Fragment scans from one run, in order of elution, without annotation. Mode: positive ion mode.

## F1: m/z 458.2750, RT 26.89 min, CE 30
(88.1115, 100),(66.1987, 79),(123.0405, 70),(237.9642, 68)

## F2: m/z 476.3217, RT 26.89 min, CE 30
(88.1123, 100),(59.0605, 87),(109.0643, 62),(370.7029, 57),(292.9471, 55)

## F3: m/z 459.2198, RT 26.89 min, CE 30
(59.0603, 100),(88.1117, 55),(281.9569, 46),(153.8138, 41)

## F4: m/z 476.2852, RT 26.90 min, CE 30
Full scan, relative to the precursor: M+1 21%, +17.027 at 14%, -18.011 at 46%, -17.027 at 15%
(97.0649, 100),(243.9818, 89),(408.8819, 79),(77.3614, 65)

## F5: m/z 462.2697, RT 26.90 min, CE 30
(88.1119, 100),(99.0437, 81),(123.0803, 49),(59.0605, 46),(61.0862, 42)

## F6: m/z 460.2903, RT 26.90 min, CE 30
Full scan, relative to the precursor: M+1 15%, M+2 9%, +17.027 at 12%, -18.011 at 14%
(88.1117, 100),(59.0605, 57),(325.8116, 40),(101.9446, 39),(100.0894, 39)

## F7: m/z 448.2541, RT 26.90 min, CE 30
(88.1121, 100),(295.4627, 23),(288.0320, 22),(299.4391, 21),(184.5442, 21),(120.3826, 21),(96.3387, 20),(97.0647, 19)

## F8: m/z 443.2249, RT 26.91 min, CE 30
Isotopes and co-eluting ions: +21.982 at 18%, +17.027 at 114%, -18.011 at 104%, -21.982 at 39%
(265.8174, 100),(277.2096, 93),(345.9672, 92),(106.8666, 86)

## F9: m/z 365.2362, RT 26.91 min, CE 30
(59.0605, 100),(104.9919, 82),(56.1519, 67)

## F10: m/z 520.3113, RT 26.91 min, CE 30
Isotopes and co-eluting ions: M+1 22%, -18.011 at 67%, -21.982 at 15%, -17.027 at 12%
(88.1120, 100),(319.2814, 82),(404.0159, 75),(97.0648, 70),(246.8212, 65),(59.9391, 63)

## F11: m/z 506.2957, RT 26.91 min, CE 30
(88.1120, 100),(99.0441, 47),(59.0606, 35),(364.1819, 33),(54.0337, 31)

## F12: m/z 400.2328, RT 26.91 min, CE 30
(88.1121, 100),(120.0872, 41)

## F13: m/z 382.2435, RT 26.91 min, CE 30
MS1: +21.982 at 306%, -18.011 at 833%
(194.8558, 100),(332.7051, 81),(197.1367, 72),(93.9657, 69)

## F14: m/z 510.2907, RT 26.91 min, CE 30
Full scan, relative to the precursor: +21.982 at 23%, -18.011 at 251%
(179.7590, 100),(59.2892, 91),(185.1677, 90),(351.2665, 89),(70.5810, 88),(86.6302, 85),(120.0189, 79)

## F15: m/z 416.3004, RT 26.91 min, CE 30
(88.1120, 100),(95.3455, 64),(59.0605, 57)

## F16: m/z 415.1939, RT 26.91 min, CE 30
(119.0854, 100),(129.5920, 67),(195.3597, 60),(55.7789, 55),(120.6099, 53),(83.4224, 53)

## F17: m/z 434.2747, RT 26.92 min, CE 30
(59.0604, 100),(88.1119, 73),(220.9678, 51),(70.9900, 50),(356.6509, 45)

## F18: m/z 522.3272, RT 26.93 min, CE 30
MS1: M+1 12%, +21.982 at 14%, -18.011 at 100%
(97.0645, 100),(99.0441, 99),(276.7856, 92),(504.4019, 75),(361.8600, 72),(467.8555, 68)

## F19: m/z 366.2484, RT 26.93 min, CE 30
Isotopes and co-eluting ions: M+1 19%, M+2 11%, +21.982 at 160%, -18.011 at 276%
(159.8682, 100),(107.6722, 85)

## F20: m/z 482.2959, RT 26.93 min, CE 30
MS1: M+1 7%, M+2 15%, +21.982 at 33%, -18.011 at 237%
(69.0024, 100),(89.2068, 98),(125.3330, 93),(90.2411, 88),(83.9683, 87)

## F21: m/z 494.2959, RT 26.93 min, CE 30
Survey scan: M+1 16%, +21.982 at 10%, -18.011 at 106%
(59.0604, 100),(278.1747, 80),(114.0120, 71),(74.0295, 67)

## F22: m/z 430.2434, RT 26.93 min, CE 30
(88.1120, 100),(84.3359, 40),(135.2973, 37),(56.6716, 34),(56.5398, 33)

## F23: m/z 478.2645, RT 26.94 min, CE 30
(97.0646, 100),(169.0855, 78),(200.1613, 76),(332.8653, 72),(113.0593, 70),(100.0499, 60)

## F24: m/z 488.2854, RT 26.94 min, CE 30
(88.1121, 100),(257.1094, 54),(122.1510, 48),(102.0777, 46)

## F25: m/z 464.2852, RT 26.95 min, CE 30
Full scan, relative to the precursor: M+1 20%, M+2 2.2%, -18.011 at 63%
(97.0646, 100),(99.0440, 99),(113.0593, 96),(344.3483, 85),(102.1275, 83),(293.7320, 83)

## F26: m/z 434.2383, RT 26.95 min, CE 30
(99.0437, 100),(74.0962, 92),(88.1117, 88),(97.0654, 78)

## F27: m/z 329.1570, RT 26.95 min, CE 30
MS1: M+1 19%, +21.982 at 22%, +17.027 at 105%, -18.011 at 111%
(329.1597, 100),(276.0091, 60),(245.2014, 50),(223.2159, 48)

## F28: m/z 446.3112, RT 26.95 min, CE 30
(88.1119, 100),(51.5494, 35),(422.0857, 35),(428.0927, 32)

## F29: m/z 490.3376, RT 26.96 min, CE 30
(88.1119, 100),(59.0604, 81),(123.0816, 68),(146.8901, 61),(97.0649, 58),(208.1937, 53)

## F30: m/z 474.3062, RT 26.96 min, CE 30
(88.1120, 100),(59.0605, 68),(169.0840, 48),(51.8973, 39),(160.9212, 39)

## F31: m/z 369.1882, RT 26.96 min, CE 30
(369.1907, 100),(327.1313, 99),(327.2776, 97),(279.7410, 97),(248.0478, 96),(192.2174, 91),(101.9109, 90)

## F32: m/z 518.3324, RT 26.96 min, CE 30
(215.4770, 100),(197.1081, 99),(73.7064, 97),(88.7448, 93),(65.6130, 90),(76.1659, 89),(80.0156, 89)

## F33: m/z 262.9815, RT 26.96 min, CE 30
(104.9923, 100),(132.1387, 30),(123.0803, 23),(108.9932, 19)

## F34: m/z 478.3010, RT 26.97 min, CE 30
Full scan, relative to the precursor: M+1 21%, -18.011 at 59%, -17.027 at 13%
(59.0603, 100),(88.1121, 81),(292.3433, 61),(369.4015, 51),(169.0852, 51),(94.8728, 50),(223.8090, 47)

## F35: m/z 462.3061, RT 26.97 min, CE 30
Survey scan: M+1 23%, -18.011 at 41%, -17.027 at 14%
(88.1118, 100),(99.0440, 99),(115.0751, 96),(59.0604, 93),(95.0857, 84),(50.0043, 72)

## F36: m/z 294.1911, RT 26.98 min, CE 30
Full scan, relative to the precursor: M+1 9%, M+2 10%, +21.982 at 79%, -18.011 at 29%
(110.0526, 100),(52.4051, 98),(70.2660, 90),(174.4895, 84)

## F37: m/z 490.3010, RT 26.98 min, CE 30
(88.1119, 100),(83.0578, 38),(85.8811, 35),(235.0227, 32)

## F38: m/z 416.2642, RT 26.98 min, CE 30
(88.1122, 100),(57.6635, 36),(97.5847, 30),(75.4890, 29),(69.5630, 28),(159.2576, 28),(190.8874, 27)

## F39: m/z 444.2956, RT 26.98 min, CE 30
(88.1121, 100),(59.0604, 77),(123.0800, 56),(334.9833, 50),(314.2695, 50),(182.8674, 48),(191.1124, 46),(206.8846, 46),(82.0611, 46),(210.9623, 42)

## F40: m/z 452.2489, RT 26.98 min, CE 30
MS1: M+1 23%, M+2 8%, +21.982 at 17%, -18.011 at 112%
(215.4610, 100),(112.7410, 91),(56.1115, 88),(96.3225, 86),(99.0448, 84)

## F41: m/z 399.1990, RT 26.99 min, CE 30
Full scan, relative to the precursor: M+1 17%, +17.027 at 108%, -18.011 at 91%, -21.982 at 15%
(59.0604, 100),(67.9961, 78),(74.6809, 72),(102.2823, 70),(75.3159, 69),(95.7793, 66),(196.4018, 65)

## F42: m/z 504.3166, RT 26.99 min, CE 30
(88.1117, 100),(101.2233, 43),(152.3394, 43),(307.7073, 40)

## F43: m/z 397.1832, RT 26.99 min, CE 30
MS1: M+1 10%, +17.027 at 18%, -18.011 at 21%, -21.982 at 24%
(62.7498, 100),(169.6179, 98),(95.1323, 94),(255.5338, 90),(66.5285, 88),(321.3331, 88)

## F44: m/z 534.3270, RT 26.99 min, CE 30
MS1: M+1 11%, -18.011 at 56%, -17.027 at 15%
(59.0603, 100),(99.0446, 85),(130.2555, 73),(125.4490, 68),(285.6760, 66)

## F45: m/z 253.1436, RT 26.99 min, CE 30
(253.1428, 100),(80.3716, 92),(196.0718, 90),(61.7855, 90),(191.8559, 85)

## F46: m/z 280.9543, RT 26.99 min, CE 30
(104.9919, 100),(184.8410, 16)

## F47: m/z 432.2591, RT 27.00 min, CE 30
(88.1121, 100),(59.0605, 30),(313.2721, 29),(140.1726, 28),(257.0305, 27),(358.0066, 25)

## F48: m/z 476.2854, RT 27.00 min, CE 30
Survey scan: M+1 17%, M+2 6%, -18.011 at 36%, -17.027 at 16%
(88.1121, 100),(59.0601, 68),(165.0623, 65),(287.8383, 63),(313.0007, 54),(291.8547, 53)

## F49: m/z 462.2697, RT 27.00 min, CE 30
(88.1120, 100),(97.0645, 57),(99.0442, 47),(59.0604, 46)

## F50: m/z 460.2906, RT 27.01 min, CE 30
(88.1121, 100),(202.7474, 62),(74.9639, 54),(50.7946, 49),(224.4379, 49),(100.1591, 46)

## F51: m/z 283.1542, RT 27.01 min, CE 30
(104.9926, 100),(193.6286, 83),(137.8140, 80),(155.4253, 79),(102.2167, 69)

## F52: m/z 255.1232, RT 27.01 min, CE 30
(123.0809, 100),(149.3056, 85),(76.6566, 81),(51.5081, 80),(178.3917, 78)

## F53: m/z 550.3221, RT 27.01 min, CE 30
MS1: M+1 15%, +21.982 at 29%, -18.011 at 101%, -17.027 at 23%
(61.9502, 100),(120.1230, 98),(390.3586, 97),(231.0168, 94),(67.0842, 88)

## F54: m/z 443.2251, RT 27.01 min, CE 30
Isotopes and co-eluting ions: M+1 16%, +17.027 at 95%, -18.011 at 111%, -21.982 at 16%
(59.0604, 100),(358.8831, 100),(88.1125, 98),(237.1461, 91),(201.9312, 85)

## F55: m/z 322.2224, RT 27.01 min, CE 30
(282.1156, 100),(66.7758, 100),(259.1975, 96),(310.2935, 90)

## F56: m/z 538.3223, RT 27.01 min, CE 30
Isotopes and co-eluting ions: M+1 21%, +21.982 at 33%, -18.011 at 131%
(481.0837, 100),(413.0197, 92),(186.1268, 88),(57.0225, 77),(394.4198, 74)

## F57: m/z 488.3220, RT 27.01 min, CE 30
(88.1122, 100),(99.0440, 79),(59.0603, 72),(104.9929, 62),(82.8752, 52),(179.9105, 52)

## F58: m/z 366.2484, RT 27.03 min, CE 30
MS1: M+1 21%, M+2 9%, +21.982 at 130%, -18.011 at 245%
(95.3029, 100),(267.4741, 88),(99.0444, 88),(270.0919, 86),(313.0814, 86),(70.4303, 85)

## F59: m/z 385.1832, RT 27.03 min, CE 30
(109.0645, 100),(137.0576, 89),(97.0644, 68),(135.0806, 68),(104.9601, 58),(94.9033, 56)

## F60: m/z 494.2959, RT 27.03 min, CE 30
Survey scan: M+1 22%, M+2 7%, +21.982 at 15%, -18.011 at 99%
(59.0603, 100),(367.0844, 87),(121.9587, 82),(60.0065, 70)

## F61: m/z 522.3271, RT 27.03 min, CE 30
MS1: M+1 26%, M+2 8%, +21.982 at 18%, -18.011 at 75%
(97.0651, 100),(99.0439, 95),(141.0918, 73),(132.1673, 71)

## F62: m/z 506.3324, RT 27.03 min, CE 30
(88.1121, 100),(99.0440, 55),(97.0647, 51),(123.0801, 37),(235.0990, 31),(300.0953, 30)

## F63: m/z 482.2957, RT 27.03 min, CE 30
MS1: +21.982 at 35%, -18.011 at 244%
(267.9738, 100),(79.0467, 93),(296.1575, 87),(335.0242, 87)

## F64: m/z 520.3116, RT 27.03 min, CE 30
(88.1120, 100),(97.0643, 96),(87.0535, 65),(147.9597, 64)

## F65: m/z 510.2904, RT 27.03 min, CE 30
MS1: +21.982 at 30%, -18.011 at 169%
(273.7634, 100),(497.1937, 97),(142.5006, 97),(202.3614, 96)

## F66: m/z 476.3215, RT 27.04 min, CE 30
(59.0603, 100),(85.0468, 82),(74.0966, 72),(192.9261, 65),(293.2676, 64)

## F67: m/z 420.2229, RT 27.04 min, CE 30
(113.0601, 100),(60.0810, 72),(97.0649, 68),(115.0755, 64),(123.0799, 63),(90.8926, 62),(101.1178, 60),(99.0440, 60),(306.2583, 57),(146.8936, 56)

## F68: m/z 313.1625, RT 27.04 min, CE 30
(223.8665, 100),(310.0353, 98),(110.8915, 93),(51.3960, 91),(50.6233, 89),(275.4171, 85)

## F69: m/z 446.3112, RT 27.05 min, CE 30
(88.1118, 100),(314.2437, 35),(69.0022, 31),(197.8611, 31),(102.1275, 29),(232.8612, 28)

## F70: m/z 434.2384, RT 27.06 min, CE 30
(88.1118, 100),(74.0963, 79),(97.0646, 70),(356.1630, 62),(59.0608, 58),(304.1601, 50),(318.3624, 49),(122.9735, 48),(289.7602, 47),(279.7818, 46)

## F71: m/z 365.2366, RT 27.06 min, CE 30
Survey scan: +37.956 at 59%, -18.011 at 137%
(104.9922, 100),(59.0605, 87),(133.1797, 69),(346.0141, 66),(59.3920, 65),(80.1299, 60),(68.2576, 59),(81.8640, 59)

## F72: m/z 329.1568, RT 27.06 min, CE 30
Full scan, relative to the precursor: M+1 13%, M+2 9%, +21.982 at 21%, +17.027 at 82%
(57.9464, 100),(65.0554, 96),(75.0546, 91),(329.1567, 90)

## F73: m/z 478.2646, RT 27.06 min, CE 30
(88.1117, 100),(99.0439, 96),(97.0643, 80),(125.0422, 80),(287.7268, 64),(79.0602, 62),(125.0587, 62),(53.9731, 61)

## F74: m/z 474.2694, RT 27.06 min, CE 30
(59.0604, 100),(88.1122, 90),(129.5671, 50),(113.2415, 50),(101.7939, 49),(439.7122, 47)

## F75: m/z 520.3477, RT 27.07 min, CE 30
(88.1122, 100),(130.7701, 65),(213.4587, 65),(459.1440, 62),(170.5905, 61),(94.7966, 58),(449.7410, 55)

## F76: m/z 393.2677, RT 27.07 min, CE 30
(59.0602, 100),(210.6688, 61),(367.2380, 61),(60.0512, 52),(59.1804, 52)

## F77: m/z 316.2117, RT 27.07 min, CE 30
(316.2134, 100),(102.0911, 87),(113.0596, 59),(111.0434, 54),(123.1548, 51),(252.0528, 51),(74.0961, 48)

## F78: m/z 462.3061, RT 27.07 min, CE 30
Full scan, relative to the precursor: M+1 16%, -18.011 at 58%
(88.1119, 100),(97.0649, 73),(59.0605, 67),(448.1750, 51)

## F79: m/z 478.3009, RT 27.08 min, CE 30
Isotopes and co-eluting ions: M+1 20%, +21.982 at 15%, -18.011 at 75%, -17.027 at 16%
(97.0642, 100),(169.0854, 61),(88.1120, 60),(115.0752, 59),(370.1180, 45),(66.8848, 42),(118.1319, 39)

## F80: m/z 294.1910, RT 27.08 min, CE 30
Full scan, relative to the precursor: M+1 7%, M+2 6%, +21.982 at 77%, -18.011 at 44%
(123.5714, 100),(101.3095, 97),(69.4348, 95),(73.0370, 94),(104.8198, 94),(72.1764, 93),(66.5049, 91),(73.9028, 89)

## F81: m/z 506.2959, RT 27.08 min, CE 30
(88.1120, 100),(97.0648, 55),(99.0445, 42),(67.0142, 35),(67.9152, 34),(121.1005, 32),(433.2749, 32)

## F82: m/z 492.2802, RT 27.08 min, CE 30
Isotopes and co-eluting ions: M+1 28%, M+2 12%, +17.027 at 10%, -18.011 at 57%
(99.0441, 100),(137.0237, 73),(88.1119, 69),(208.1585, 68),(99.8804, 60),(85.8888, 57)

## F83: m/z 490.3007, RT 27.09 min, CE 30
(88.1121, 100),(133.3680, 52),(57.3990, 50),(166.3892, 50),(141.4693, 49),(61.8089, 49),(56.4863, 47),(55.8005, 45),(52.9595, 45),(215.8842, 44)

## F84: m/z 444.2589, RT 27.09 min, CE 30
(88.1116, 100),(208.9150, 59),(362.4025, 56),(172.8069, 56)

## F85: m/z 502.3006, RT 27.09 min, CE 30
(242.1955, 100),(160.9135, 100),(483.9712, 99),(70.0066, 98),(57.0629, 94),(280.0847, 93)

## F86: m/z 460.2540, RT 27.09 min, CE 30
(119.0851, 100),(88.1120, 92),(123.0807, 70),(374.2418, 62),(135.0818, 57),(102.1277, 56)

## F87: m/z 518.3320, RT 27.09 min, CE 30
(59.0602, 100),(88.1122, 71),(207.1423, 60),(99.0438, 53),(250.1652, 50),(138.0532, 48),(326.9655, 47),(74.8769, 47),(407.9190, 47)

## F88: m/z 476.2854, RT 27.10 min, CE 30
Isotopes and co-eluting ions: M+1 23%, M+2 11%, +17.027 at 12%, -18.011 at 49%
(88.1122, 100),(106.0512, 92),(158.1625, 90),(185.9056, 85)

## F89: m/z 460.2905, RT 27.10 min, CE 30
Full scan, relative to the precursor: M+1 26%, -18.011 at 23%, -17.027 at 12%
(88.1121, 100),(119.0856, 80),(389.0469, 56),(59.0606, 55),(59.0314, 44)

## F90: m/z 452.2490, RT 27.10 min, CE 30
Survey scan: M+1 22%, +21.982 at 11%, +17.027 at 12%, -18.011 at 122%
(335.9084, 100),(97.9289, 98),(159.0197, 90),(195.1550, 89),(403.7867, 88),(337.7883, 79)

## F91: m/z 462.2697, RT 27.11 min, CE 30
(88.1119, 100),(123.0808, 65),(102.1277, 47),(59.0604, 43),(433.2395, 38),(406.0460, 37),(327.6532, 36),(340.8419, 34)

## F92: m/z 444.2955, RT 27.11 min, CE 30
(88.1120, 100),(59.0603, 60),(308.8176, 37),(242.7634, 36),(67.9943, 32),(435.3831, 31),(151.9908, 31)

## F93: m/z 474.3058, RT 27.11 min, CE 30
(88.1120, 100),(92.0374, 62),(54.0087, 58),(62.0518, 58),(68.0717, 58),(336.9014, 56),(346.3996, 54)

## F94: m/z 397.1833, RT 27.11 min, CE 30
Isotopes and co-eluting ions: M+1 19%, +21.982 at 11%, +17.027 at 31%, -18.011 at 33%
(223.7137, 100),(60.2584, 84),(78.3402, 82),(91.9571, 82),(68.7537, 73)

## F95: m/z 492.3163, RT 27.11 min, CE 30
(59.0604, 100),(410.3010, 85),(99.0439, 75),(238.0160, 74),(197.1119, 72),(194.9258, 71),(123.0797, 64),(237.1692, 64)

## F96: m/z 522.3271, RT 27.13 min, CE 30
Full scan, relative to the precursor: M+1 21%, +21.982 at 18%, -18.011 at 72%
(88.1125, 100),(99.0437, 90),(97.0643, 66),(68.1826, 62)

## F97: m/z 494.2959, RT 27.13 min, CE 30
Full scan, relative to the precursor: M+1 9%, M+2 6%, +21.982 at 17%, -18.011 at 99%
(101.0613, 100),(277.1663, 89),(59.0603, 87),(81.9755, 80)

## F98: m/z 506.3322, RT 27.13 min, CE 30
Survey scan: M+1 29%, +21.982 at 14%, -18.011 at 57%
(88.1120, 100),(97.0648, 53),(99.0445, 44),(312.0651, 31)

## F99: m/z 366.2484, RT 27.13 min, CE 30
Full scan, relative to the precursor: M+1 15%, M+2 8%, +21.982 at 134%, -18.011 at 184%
(97.0654, 100),(159.2377, 80),(90.9218, 77),(71.7704, 77),(57.2127, 71),(117.6890, 70),(118.7369, 69)

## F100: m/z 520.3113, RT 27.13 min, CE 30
(88.1122, 100),(59.0602, 81),(194.9090, 61),(460.9073, 59),(74.0044, 56),(102.1278, 52),(123.0813, 50),(165.2168, 49)

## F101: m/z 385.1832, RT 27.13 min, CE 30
(88.1125, 100),(318.3171, 81),(73.9631, 79),(109.0641, 73),(197.0779, 70),(113.1037, 67),(54.0280, 58),(65.0778, 58),(272.2247, 55)

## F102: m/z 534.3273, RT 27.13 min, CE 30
(357.9197, 100),(109.6266, 97),(163.2831, 89),(200.7887, 85),(151.2117, 81),(100.6421, 80),(85.1934, 78)

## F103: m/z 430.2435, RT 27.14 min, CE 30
(88.1118, 100),(404.9883, 36),(95.9063, 35),(190.8868, 34)

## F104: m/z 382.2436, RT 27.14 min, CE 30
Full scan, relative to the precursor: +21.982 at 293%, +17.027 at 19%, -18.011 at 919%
(56.9840, 100),(266.0785, 94),(278.7042, 86),(63.9415, 82)

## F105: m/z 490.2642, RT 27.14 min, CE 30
(88.1121, 100),(97.0647, 41),(57.8244, 30),(84.7205, 28),(174.5475, 28),(67.6155, 27),(184.3786, 27),(214.1346, 27)

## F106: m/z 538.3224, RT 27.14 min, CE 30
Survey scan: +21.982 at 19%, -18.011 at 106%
(127.8965, 100),(274.8029, 82),(132.1580, 79),(187.1316, 77)

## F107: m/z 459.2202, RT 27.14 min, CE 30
(59.0605, 100),(219.9333, 87),(88.1122, 85),(283.8814, 79),(91.8975, 78)

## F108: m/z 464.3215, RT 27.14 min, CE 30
(75.1757, 100),(338.3052, 92),(189.7151, 84),(140.8143, 83),(66.5159, 77)

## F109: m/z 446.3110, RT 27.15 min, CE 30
(88.1120, 100),(198.1604, 35),(349.3752, 33),(97.0647, 33),(328.2750, 33),(201.0835, 31)

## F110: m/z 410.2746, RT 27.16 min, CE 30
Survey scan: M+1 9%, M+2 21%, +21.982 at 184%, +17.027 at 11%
(114.1121, 100),(174.5121, 93),(121.7350, 86),(131.0692, 85),(260.4982, 82),(83.1168, 79)

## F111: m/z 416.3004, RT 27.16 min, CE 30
(88.1122, 100),(101.9539, 32),(162.2619, 30)

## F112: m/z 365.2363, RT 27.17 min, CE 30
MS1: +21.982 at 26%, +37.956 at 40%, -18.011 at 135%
(59.0602, 100),(126.6281, 56),(76.9969, 54)

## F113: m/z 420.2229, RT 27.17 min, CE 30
(97.0643, 100),(74.0966, 90),(240.0681, 72),(318.2164, 63)

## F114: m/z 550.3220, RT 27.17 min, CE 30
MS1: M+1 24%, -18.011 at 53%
(88.1122, 100),(104.5361, 66),(65.7868, 61),(216.6193, 59),(63.4981, 58),(297.3364, 56)

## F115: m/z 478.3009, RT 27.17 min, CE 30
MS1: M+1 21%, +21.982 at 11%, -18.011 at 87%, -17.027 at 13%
(99.0444, 100),(59.0605, 97),(88.1121, 74),(323.3777, 66),(97.0642, 65),(451.5127, 64),(309.7832, 63),(95.8929, 49)

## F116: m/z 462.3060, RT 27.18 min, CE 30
(88.1117, 100),(97.0641, 84),(84.9027, 67),(169.0852, 66),(314.0666, 62),(76.9878, 57)

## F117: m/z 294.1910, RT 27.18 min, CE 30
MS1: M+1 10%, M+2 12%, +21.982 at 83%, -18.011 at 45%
(289.8451, 100),(174.2896, 92),(68.7477, 82),(222.2491, 76),(54.4099, 74)

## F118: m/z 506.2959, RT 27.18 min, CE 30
(88.1121, 100),(99.0439, 50),(115.0753, 46),(97.0638, 38),(123.0811, 38),(59.0605, 35),(142.9729, 31),(91.9771, 30)

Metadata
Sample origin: Caenorhabditis elegans
Instrument: Thermo Orbitrap ID-X Tribrid
Method: positive mode lipidomics, C18
Medium: NGM plates with OP50, 51 mM NaCl
Time: day 1 adult
Material: whole worms (day 1 adults)
Genotype: osm-8(dr170) mutant
This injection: sample source: C.Elegans tissue
Study: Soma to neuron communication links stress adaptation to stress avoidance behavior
